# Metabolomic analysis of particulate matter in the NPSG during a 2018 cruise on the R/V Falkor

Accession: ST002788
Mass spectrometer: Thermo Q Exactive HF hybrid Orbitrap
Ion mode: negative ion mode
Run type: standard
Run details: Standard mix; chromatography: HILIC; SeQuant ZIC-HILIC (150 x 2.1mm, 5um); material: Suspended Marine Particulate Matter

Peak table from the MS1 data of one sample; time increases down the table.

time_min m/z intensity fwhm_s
16.01 134.035 5.8e5 5
16.01 148.051 5.8e5 10
16.01 163.062 5.7e5 6
16.01 130.040 4.4e5 5
16.01 82.040 4.3e5 6
16.01 110.035 4.0e5 5
16.01 107.024 3.7e5 5
16.01 111.055 3.1e5 9
16.01 97.040 2.9e5 6
16.01 125.035 2.8e5 5
16.01 186.078 2.8e5 5
16.01 121.040 2.6e5 5
16.01 139.050 1.7e5 15
16.01 127.050 1.6e5 7
16.01 201.077 1.3e5 9
16.01 165.077 1.3e5 12
16.01 134.988 1.2e5 9
16.01 161.082 1.1e5 40
16.02 61.017 2.4e5 20
16.02 346.872 1.1e5 14
16.02 133.059 8.1e4 6
16.04 199.170 1.5e5 68
16.05 61.002 5.4e5 6
16.05 198.956 1.2e5 17
16.05 129.091 1.2e5 44
16.05 135.970 9.4e4 6
16.05 215.074 8.1e4 5
16.07 61.027 2.8e5 16
16.07 60.957 2.0e5 7
16.07 134.985 9.3e4 34
16.13 560.877 1.2e5 9
16.13 156.942 9.5e4 23
16.14 87.019 8.0e4 11
16.14 174.974 7.3e4 9
16.17 61.998 1.6e5 12
16.17 249.970 1.2e5 13
16.19 150.030 1.7e5 23
16.19 67.029 1.6e5 5
16.19 174.940 1.5e5 107
16.19 100.039 1.3e5 9
